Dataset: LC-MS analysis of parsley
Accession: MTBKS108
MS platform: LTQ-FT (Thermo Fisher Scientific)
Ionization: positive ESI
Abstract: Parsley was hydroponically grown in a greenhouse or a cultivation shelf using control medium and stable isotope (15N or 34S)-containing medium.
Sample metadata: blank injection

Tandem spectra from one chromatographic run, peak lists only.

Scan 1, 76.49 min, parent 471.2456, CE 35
> 176.9545:31
> 195.0127:6
> 217.9483:58
> 283.0554:6
> 429.4337:9
> 430.1655:100
> 447.4098:15
> 448.2363:10
> 452.7278:10
> 453.4601:14

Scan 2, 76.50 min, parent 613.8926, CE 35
> 313.2213:47
> 321.2794:45
> 367.2025:95
> 407.2764:46
> 453.8127:44
> 475.2090:48
> 553.2516:92
> 567.4662:50
> 570.4044:57
> 595.4430:100

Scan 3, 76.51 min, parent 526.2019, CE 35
> 309.9536:40
> 327.0871:38
> 450.3190:32
> 459.6660:42
> 466.4378:87
> 468.5004:63
> 493.8680:41
> 507.3552:76
> 508.3380:100
> 509.3278:44

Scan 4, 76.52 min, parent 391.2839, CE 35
> 149.0030:100
> 150.0243:59
> 167.2147:10
> 168.8762:7
> 280.2515:27
> 331.2679:12
> 346.9935:7
> 356.8675:12
> 374.3595:39
> 375.1394:13

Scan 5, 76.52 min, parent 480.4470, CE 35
> 201.1263:63
> 281.2589:45
> 282.0128:44
> 293.0687:87
> 375.9205:43
> 417.4804:49
> 420.2685:50
> 427.0291:74
> 444.8063:72
> 463.4476:100

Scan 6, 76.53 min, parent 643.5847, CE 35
> 183.2229:57
> 399.1019:75
> 451.0568:49
> 453.0145:70
> 455.2502:77
> 569.2635:92
> 585.3038:65
> 597.2209:84
> 625.6151:100
> 626.8688:76

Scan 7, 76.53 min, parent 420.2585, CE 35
> 139.1249:59
> 143.0377:64
> 149.0598:53
> 160.0368:59
> 202.8644:70
> 275.1501:63
> 290.1942:73
> 297.2862:67
> 370.8419:100
> 411.4897:77

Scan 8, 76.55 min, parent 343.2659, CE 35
> 307.1938:4
> 325.2234:100

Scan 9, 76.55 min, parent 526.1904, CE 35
> 275.2731:23
> 280.2292:24
> 291.0771:26
> 368.3782:29
> 396.1869:26
> 419.7944:40
> 489.2145:35
> 491.2342:69
> 507.5906:37
> 508.8384:100

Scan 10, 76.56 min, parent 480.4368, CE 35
> 392.2010:31
> 402.9902:22
> 420.2903:16
> 422.2710:50
> 436.9247:19
> 443.8708:19
> 444.5056:16
> 446.7460:19
> 462.3587:100
> 471.4141:20

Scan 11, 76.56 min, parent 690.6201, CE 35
> 289.2034:24
> 328.0473:18
> 421.4343:23
> 465.3017:21
> 507.0795:32
> 519.5538:18
> 532.6537:20
> 629.7067:42
> 647.7023:21
> 672.3476:100

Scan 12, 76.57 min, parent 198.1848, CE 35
> 68.9814:51
> 80.9690:47
> 82.9852:100
> 93.0252:47
> 94.9274:43
> 96.9617:78
> 100.0141:42
> 107.0185:58
> 111.0346:38
> 121.0696:47

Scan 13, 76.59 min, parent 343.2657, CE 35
> 307.2640:4
> 325.2115:100

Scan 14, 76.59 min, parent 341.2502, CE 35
> 121.0964:3
> 135.0078:4
> 161.0160:3
> 247.2967:5
> 305.2913:4
> 323.2340:100

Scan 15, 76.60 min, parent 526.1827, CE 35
> 265.3291:20
> 307.3425:14
> 452.2763:17
> 465.2812:32
> 481.4658:15
> 489.3979:17
> 490.8067:23
> 507.3405:46
> 508.2434:100
> 509.2881:54

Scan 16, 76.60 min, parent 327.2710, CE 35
> 136.8600:5
> 174.9138:16
> 182.9467:9
> 250.9065:42
> 252.9590:73
> 255.2258:17
> 283.1024:7
> 293.1564:6
> 297.0611:10
> 311.1115:100

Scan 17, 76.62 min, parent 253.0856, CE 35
> 129.0602:8
> 150.9852:100
> 179.0748:5
> 185.1632:4
> 197.0600:7
> 211.0298:4
> 225.1758:11
> 235.1963:24
> 238.1226:19
> 239.0766:4

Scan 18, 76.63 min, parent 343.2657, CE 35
> 307.2146:3
> 325.2008:100

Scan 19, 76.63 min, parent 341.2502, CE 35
> 121.0711:2
> 135.0211:4
> 161.0424:2
> 247.1979:4
> 305.3141:2
> 323.2072:100

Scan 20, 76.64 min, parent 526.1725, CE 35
> 267.0775:64
> 311.3170:32
> 322.2557:42
> 353.2008:43
> 393.3704:42
> 407.3296:35
> 467.3847:30
> 507.5883:100
> 508.4585:69
> 509.1782:41

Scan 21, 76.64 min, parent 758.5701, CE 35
> 290.1049:39
> 296.0572:63
> 380.1474:43
> 428.7375:50
> 520.4990:45
> 615.3140:64
> 670.6324:47
> 702.5227:37
> 740.5108:100
> 741.2263:53

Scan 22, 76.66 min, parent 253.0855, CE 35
> 129.0312:12
> 151.0244:100
> 167.1512:5
> 176.8582:3
> 195.0618:4
> 197.0465:6
> 217.2366:6
> 225.1883:7
> 235.2021:20
> 238.0191:18

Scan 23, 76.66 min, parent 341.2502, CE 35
> 109.0508:2
> 121.0110:2
> 135.1124:4
> 161.0416:2
> 245.2302:2
> 247.2679:5
> 305.2364:5
> 323.2298:100

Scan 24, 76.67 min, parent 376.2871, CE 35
> 274.0198:29
> 276.3430:17
> 277.2893:21
> 327.0837:20
> 330.1216:48
> 340.6812:41
> 358.1924:38
> 359.0779:100
> 362.2798:24
> 366.8000:23

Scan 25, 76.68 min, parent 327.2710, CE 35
> 137.0200:6
> 174.9721:20
> 176.9756:14
> 250.9496:41
> 252.9524:100
> 255.2103:9
> 283.1548:6
> 297.1619:11
> 311.1955:80
> 312.0921:6

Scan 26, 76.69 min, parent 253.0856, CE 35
> 129.0054:11
> 150.9638:100
> 166.9860:4
> 195.1118:4
> 197.1987:6
> 211.1709:5
> 217.1609:7
> 225.1982:14
> 235.1609:16
> 238.0475:18

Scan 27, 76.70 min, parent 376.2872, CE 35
> 113.0733:28
> 241.2819:15
> 305.3535:25
> 332.0812:20
> 340.8781:51
> 353.3631:15
> 355.3405:17
> 357.0926:24
> 358.2706:57
> 359.1514:100

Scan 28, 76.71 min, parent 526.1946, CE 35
> 348.0539:42
> 365.1272:45
> 393.0522:39
> 437.3071:47
> 440.2932:45
> 465.3964:40
> 466.3250:41
> 467.0972:46
> 508.1608:100
> 509.2200:41

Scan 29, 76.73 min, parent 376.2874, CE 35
> 123.0583:9
> 139.1052:9
> 212.8046:5
> 265.2666:9
> 314.2039:5
> 327.3703:5
> 333.2453:8
> 335.1267:6
> 340.8802:6
> 358.8874:100

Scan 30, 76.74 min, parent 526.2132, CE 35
> 237.1393:31
> 280.2980:33
> 381.3781:47
> 383.1536:28
> 437.5292:33
> 466.2560:58
> 470.5105:36
> 482.2268:33
> 508.5927:100
> 509.2816:48
